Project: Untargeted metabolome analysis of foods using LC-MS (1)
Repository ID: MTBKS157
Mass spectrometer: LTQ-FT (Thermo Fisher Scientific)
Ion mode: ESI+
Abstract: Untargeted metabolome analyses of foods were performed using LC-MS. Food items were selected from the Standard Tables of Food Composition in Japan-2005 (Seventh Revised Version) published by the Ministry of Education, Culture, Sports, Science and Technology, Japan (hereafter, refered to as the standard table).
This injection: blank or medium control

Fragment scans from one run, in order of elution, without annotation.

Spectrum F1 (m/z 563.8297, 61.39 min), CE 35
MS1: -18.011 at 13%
245.171,16
254.906,5
291.856,7
413.082,32
433.121,4
434.359,12
445.181,19
457.382,9
461.477,16
471.422,7
480.907,18
495.106,8
505.031,10
507.262,8
517.524,48
518.223,18
522.897,28
545.401,100
547.447,23
548.427,13
555.325,45

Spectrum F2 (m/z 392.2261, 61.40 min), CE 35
150.089,15
167.162,71
168.094,5
182.782,11
192.909,29
261.162,27
274.302,100
279.811,17
325.043,68
330.786,10
339.283,8
343.079,14
357.249,12
374.948,19

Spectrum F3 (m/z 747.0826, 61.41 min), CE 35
612.958,38
651.062,100
732.644,38

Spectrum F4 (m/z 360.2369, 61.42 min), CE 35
133.178,9
165.208,15
189.164,12
192.900,14
206.950,12
208.967,10
219.257,12
227.048,12
231.017,15
237.114,27
271.099,13
289.145,57
293.145,10
306.871,10
311.186,21
318.907,11
324.743,100
328.773,23
331.906,12
342.201,81
343.251,61
351.051,24

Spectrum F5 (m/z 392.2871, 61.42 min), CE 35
112.880,11
143.106,10
146.816,8
148.975,100
149.996,16
167.148,15
167.899,15
199.055,8
225.110,15
253.107,25
260.131,25
261.316,16
278.859,24
279.833,36
323.325,9
324.181,10
331.268,9
343.149,19
346.267,8
360.955,9
374.180,44
375.017,49

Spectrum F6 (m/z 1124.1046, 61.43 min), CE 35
429.714,21
648.337,100
992.631,9
1082.734,44
1105.921,54

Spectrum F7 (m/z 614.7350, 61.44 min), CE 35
185.901,49
372.162,80
478.152,100

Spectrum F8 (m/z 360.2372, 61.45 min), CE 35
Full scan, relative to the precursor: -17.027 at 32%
142.931,18
161.124,18
189.147,11
217.183,13
222.834,19
225.117,8
235.208,30
237.229,21
249.265,16
253.221,29
270.878,9
275.205,17
279.725,31
289.096,24
307.233,31
310.908,38
319.089,19
323.210,7
325.103,76
329.197,16
342.080,100
343.193,79

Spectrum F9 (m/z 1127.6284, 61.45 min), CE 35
1092.965,100

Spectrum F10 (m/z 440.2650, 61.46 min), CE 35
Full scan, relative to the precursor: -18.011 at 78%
159.145,11
223.135,23
268.868,28
287.196,14
295.222,35
312.010,16
313.354,8
340.314,29
343.896,19
365.410,9
368.966,14
394.288,21
396.029,7
403.848,42
405.166,43
419.869,71
421.978,100
422.863,24
431.238,45

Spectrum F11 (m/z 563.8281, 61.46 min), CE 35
506.362,100

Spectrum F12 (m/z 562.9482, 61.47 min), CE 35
197.309,92
475.597,80
544.898,100
